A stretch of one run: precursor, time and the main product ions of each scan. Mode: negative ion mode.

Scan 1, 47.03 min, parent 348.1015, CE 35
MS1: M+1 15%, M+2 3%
M/Z | 207.0488 | 304.0479
RA | 100 | 81

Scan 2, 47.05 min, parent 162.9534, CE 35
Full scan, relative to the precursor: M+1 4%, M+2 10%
M/Z | 125.0820 | 127.1009 | 134.1095
RA | 57 | 100 | 4

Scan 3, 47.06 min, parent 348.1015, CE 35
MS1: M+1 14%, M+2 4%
M/Z | 207.0445 | 304.1140
RA | 100 | 82

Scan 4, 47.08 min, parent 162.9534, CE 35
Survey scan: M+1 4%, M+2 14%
M/Z | 119.1077 | 125.0205 | 127.0237 | 144.9686
RA | 7 | 94 | 100 | 5

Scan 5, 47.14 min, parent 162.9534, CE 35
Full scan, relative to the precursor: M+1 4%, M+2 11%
M/Z | 125.0272 | 126.9462
RA | 98 | 100

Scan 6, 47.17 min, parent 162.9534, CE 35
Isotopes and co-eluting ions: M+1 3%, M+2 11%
M/Z | 119.0485 | 125.0401 | 127.0286 | 142.9698
RA | 5 | 100 | 100 | 5

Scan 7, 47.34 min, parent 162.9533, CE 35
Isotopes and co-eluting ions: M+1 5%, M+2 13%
M/Z | 119.1429 | 125.0042 | 127.0165
RA | 3 | 87 | 100

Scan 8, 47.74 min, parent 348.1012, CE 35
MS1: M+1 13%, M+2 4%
M/Z | 207.1422 | 304.0284
RA | 100 | 88

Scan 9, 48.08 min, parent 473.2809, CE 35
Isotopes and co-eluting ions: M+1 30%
M/Z | 205.1694 | 267.1444 | 401.2779 | 416.1748 | 443.2813 | 444.3278 | 457.2623 | 458.2847 | 459.3389
RA | 63 | 14 | 3 | 2 | 14 | 2 | 100 | 46 | 5

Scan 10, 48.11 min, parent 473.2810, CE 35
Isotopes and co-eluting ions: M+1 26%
M/Z | 205.1537 | 206.1412 | 267.1023 | 401.2794 | 416.2222 | 443.2874 | 444.2301 | 457.2196 | 458.2560 | 459.3064
RA | 64 | 6 | 16 | 4 | 2 | 14 | 3 | 100 | 44 | 6

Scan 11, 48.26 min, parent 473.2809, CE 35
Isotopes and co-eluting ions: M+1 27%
M/Z | 205.1705 | 206.2555 | 267.1505 | 401.2357 | 443.3103 | 444.2634 | 457.3248 | 458.2731 | 459.3280 | 473.2760
RA | 62 | 6 | 13 | 3 | 11 | 2 | 100 | 45 | 5 | 52

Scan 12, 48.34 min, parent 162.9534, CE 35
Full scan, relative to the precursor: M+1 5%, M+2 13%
M/Z | 101.1309 | 125.0457 | 127.0307 | 147.9767
RA | 3 | 59 | 100 | 4

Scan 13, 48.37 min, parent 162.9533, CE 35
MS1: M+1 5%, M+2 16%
M/Z | 100.9832 | 125.0421 | 127.0529
RA | 7 | 63 | 100

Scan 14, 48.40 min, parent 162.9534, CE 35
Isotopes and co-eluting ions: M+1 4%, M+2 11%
M/Z | 89.2905 | 125.0106 | 127.0035
RA | 2 | 100 | 66

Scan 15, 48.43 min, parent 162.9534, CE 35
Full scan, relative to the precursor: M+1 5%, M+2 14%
M/Z | 121.1577 | 125.0525 | 127.0868
RA | 3 | 99 | 100

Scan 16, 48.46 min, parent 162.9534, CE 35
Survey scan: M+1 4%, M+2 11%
M/Z | 92.9650 | 118.9294 | 125.0259 | 126.9201
RA | 5 | 7 | 100 | 86

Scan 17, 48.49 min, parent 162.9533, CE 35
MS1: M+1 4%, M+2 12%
M/Z | 124.9669 | 126.9555 | 134.9813
RA | 100 | 87 | 4

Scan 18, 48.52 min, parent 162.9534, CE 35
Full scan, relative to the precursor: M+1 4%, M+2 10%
M/Z | 107.1476 | 125.0646 | 127.0441
RA | 2 | 78 | 100

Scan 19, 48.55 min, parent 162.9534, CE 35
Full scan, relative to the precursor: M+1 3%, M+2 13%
M/Z | 124.9213 | 127.0173
RA | 100 | 71

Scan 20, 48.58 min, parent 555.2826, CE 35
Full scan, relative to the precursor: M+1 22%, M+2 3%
M/Z | 164.9941 | 183.0032 | 207.0370 | 225.0081 | 243.0004 | 255.3021 | 298.9843 | 317.0787
RA | 8 | 4 | 9 | 100 | 13 | 21 | 48 | 5

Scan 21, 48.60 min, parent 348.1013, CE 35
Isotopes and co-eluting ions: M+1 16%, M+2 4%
M/Z | 207.0847 | 304.0268
RA | 100 | 84

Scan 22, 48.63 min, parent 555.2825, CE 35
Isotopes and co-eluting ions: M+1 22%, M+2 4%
M/Z | 164.9419 | 183.0172 | 207.0629 | 225.0137 | 243.0320 | 255.2034 | 299.1069 | 317.1711
RA | 8 | 4 | 10 | 100 | 11 | 23 | 44 | 4

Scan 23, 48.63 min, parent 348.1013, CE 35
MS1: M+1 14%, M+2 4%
M/Z | 207.1245 | 304.0483
RA | 100 | 86

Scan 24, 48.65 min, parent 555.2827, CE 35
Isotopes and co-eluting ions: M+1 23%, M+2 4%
M/Z | 164.9827 | 183.0956 | 207.0149 | 225.0517 | 243.0937 | 255.2740 | 299.1128 | 317.0900
RA | 11 | 2 | 10 | 100 | 11 | 20 | 43 | 4

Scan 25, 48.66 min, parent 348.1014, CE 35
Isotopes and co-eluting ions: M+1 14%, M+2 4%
M/Z | 207.0676 | 304.1315
RA | 100 | 85

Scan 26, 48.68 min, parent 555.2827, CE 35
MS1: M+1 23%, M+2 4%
M/Z | 165.0127 | 183.0465 | 207.0008 | 225.0576 | 243.1183 | 255.2479 | 299.1442 | 317.1125
RA | 7 | 3 | 9 | 100 | 12 | 16 | 44 | 4

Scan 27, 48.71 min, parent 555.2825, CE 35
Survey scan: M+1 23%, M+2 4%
M/Z | 165.0860 | 182.9779 | 207.1410 | 225.0567 | 243.0042 | 299.1117 | 317.1981
RA | 7 | 5 | 10 | 100 | 15 | 37 | 3

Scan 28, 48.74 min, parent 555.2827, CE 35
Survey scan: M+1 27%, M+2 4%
M/Z | 165.0465 | 183.0506 | 206.9958 | 225.0140 | 243.1112 | 255.2486 | 299.0546 | 317.1116
RA | 8 | 3 | 11 | 100 | 12 | 19 | 44 | 5

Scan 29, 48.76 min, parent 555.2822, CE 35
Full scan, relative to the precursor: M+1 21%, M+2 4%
M/Z | 165.0013 | 183.0981 | 206.9877 | 225.0283 | 243.0885 | 255.2219 | 299.0992 | 316.9995
RA | 7 | 3 | 9 | 100 | 12 | 22 | 45 | 5

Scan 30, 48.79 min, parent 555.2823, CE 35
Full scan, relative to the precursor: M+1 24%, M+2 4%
M/Z | 165.0761 | 183.0736 | 207.0804 | 225.0132 | 243.0922 | 255.2030 | 299.0658 | 317.0531
RA | 6 | 4 | 10 | 100 | 11 | 20 | 45 | 4

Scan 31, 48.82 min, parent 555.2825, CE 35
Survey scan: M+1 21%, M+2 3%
M/Z | 165.0416 | 183.0570 | 207.0591 | 224.9972 | 243.0504 | 255.3230 | 299.0553 | 317.0570
RA | 7 | 3 | 10 | 100 | 13 | 20 | 46 | 5

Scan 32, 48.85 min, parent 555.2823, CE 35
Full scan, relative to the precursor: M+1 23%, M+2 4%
M/Z | 164.9300 | 183.0576 | 207.0175 | 224.9822 | 243.0145 | 255.2998 | 299.0745 | 317.1292
RA | 8 | 4 | 7 | 100 | 10 | 18 | 36 | 4

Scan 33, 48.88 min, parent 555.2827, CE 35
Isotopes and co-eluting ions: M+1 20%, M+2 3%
M/Z | 165.0774 | 182.8455 | 207.0164 | 224.9536 | 226.0766 | 243.0071 | 255.2940 | 299.0547 | 317.1291
RA | 10 | 4 | 9 | 100 | 3 | 11 | 21 | 52 | 4

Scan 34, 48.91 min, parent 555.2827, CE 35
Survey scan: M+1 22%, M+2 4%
M/Z | 165.0513 | 183.0367 | 206.9708 | 224.9798 | 243.1327 | 255.3093 | 299.0761 | 317.1244
RA | 10 | 4 | 10 | 100 | 10 | 21 | 42 | 5

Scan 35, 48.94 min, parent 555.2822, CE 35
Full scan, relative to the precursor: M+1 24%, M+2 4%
M/Z | 164.9983 | 182.9955 | 207.1085 | 224.9715 | 243.0840 | 255.2282 | 299.1010 | 317.0737
RA | 7 | 4 | 9 | 100 | 10 | 17 | 44 | 5

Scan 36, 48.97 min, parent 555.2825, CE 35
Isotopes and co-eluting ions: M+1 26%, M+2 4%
M/Z | 165.0561 | 182.9326 | 207.0536 | 225.0015 | 243.1389 | 255.2160 | 299.0712 | 317.0717
RA | 8 | 3 | 8 | 100 | 13 | 21 | 44 | 5

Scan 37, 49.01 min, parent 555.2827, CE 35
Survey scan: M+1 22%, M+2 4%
M/Z | 165.0743 | 183.0401 | 207.1215 | 224.9931 | 243.0171 | 255.2738 | 299.0784 | 317.1205
RA | 6 | 4 | 11 | 100 | 12 | 22 | 43 | 8

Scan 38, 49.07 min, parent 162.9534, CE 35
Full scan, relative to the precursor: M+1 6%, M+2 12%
M/Z | 125.0265 | 127.0434
RA | 100 | 78

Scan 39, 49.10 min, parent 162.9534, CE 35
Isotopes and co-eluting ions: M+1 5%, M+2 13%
M/Z | 119.0039 | 125.0733 | 127.0577
RA | 5 | 100 | 93

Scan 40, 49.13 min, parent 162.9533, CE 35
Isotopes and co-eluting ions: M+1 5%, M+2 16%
M/Z | 125.0521 | 126.9239
RA | 100 | 96

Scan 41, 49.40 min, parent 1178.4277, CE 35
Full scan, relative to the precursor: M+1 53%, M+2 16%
M/Z | 405.1391 | 422.7934 | 465.1469 | 506.3596 | 506.9879 | 524.1029 | 524.8105 | 608.0657 | 625.3927 | 626.1547 | 668.0228 | 709.4923 | 710.0963 | 727.7655
RA | 2 | 3 | 16 | 3 | 14 | 3 | 16 | 8 | 3 | 2 | 100 | 11 | 51 | 3

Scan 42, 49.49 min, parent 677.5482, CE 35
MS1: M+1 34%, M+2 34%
M/Z | 271.0843 | 418.7941 | 423.1365 | 435.4606 | 535.6759 | 581.4619 | 582.4451 | 592.9202 | 605.3723 | 613.1365 | 617.5439 | 623.6644 | 631.1182 | 633.6239 | 641.1983 | 657.1327 | 659.7004 | 660.6191
RA | 22 | 18 | 31 | 23 | 32 | 29 | 40 | 18 | 54 | 15 | 36 | 42 | 20 | 35 | 29 | 77 | 100 | 52

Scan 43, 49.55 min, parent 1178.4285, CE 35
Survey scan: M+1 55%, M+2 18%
M/Z | 422.7855 | 447.0037 | 465.1067 | 506.2648 | 507.0561 | 524.0938 | 524.7822 | 608.2407 | 625.7687 | 668.0469 | 709.9128 | 727.8013
RA | 2 | 3 | 17 | 3 | 18 | 3 | 15 | 7 | 3 | 100 | 68 | 4

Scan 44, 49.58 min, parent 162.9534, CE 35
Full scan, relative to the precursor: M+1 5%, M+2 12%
M/Z | 121.2308 | 125.0822 | 127.0161
RA | 2 | 100 | 79

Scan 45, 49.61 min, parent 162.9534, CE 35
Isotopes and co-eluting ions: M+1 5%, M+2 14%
M/Z | 119.0451 | 124.9922 | 127.0129 | 143.1207 | 145.1581
RA | 6 | 91 | 100 | 3 | 3

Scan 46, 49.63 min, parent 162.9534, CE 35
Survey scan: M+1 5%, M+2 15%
M/Z | 120.0665 | 125.0774 | 126.9008 | 162.9556
RA | 5 | 100 | 95 | 40

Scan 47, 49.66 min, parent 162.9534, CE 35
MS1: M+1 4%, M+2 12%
M/Z | 124.9932 | 127.0622 | 135.8772
RA | 100 | 100 | 4

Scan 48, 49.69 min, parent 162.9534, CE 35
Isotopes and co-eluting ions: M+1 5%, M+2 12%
M/Z | 125.0059 | 125.8302 | 127.0475 | 144.9911
RA | 90 | 8 | 100 | 4

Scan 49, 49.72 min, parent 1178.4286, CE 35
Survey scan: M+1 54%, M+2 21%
M/Z | 405.2226 | 422.9287 | 447.1157 | 465.1540 | 506.4688 | 507.0952 | 524.2175 | 524.8661 | 608.0380 | 625.7485 | 668.1079 | 709.9114 | 728.0222
RA | 3 | 2 | 3 | 18 | 5 | 15 | 3 | 16 | 9 | 3 | 100 | 65 | 3

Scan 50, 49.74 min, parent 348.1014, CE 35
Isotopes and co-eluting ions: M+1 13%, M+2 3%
M/Z | 207.0480 | 304.0909
RA | 100 | 91

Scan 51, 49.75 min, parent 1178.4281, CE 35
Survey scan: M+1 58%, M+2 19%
M/Z | 405.0646 | 465.1330 | 506.9272 | 524.5872 | 525.1944 | 607.6218 | 608.2343 | 625.6775 | 668.0526 | 709.9535 | 727.8799
RA | 2 | 17 | 21 | 11 | 5 | 2 | 6 | 5 | 100 | 56 | 3

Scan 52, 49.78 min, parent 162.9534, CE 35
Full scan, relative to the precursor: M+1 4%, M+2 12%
M/Z | 125.0517 | 127.0187 | 145.2539
RA | 61 | 100 | 4

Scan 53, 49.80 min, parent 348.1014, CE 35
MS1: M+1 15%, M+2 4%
M/Z | 207.0219 | 304.0376
RA | 100 | 79

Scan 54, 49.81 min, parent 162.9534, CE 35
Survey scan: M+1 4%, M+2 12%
M/Z | 80.0164 | 125.0397 | 127.0071
RA | 2 | 100 | 96

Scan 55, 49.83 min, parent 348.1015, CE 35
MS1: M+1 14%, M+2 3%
M/Z | 207.1017 | 304.0248
RA | 100 | 86

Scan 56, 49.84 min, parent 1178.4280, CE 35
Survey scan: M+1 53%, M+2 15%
M/Z | 405.1575 | 447.0172 | 465.1421 | 506.2850 | 507.0289 | 524.2659 | 524.9771 | 608.1233 | 625.5909 | 668.1171 | 709.4634 | 710.0945 | 727.8265
RA | 2 | 3 | 15 | 2 | 19 | 4 | 14 | 11 | 4 | 100 | 16 | 50 | 4

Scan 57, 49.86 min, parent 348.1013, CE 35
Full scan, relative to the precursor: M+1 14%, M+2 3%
M/Z | 207.0834 | 304.0404
RA | 100 | 80

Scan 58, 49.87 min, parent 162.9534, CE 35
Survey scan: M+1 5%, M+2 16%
M/Z | 119.0236 | 125.0244 | 127.0222 | 143.0997
RA | 3 | 63 | 100 | 3

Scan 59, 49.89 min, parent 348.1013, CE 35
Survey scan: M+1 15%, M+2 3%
M/Z | 207.0533 | 304.0439
RA | 100 | 85

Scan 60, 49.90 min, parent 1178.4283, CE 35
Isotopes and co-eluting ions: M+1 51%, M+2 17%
M/Z | 422.8213 | 447.0498 | 465.0681 | 506.4270 | 507.1000 | 524.0641 | 524.8710 | 608.1077 | 625.4604 | 626.0839 | 668.0472 | 709.4152 | 710.0168 | 727.7548
RA | 4 | 2 | 15 | 3 | 16 | 3 | 18 | 9 | 3 | 2 | 100 | 7 | 52 | 4

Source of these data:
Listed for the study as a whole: Jatropha curcas, blank sample
MS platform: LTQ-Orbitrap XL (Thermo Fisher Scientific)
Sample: dev stage: stage 1 (female flower-buds); isolate: KDRI2022_SE15_JC0001; tissue: fruit
Data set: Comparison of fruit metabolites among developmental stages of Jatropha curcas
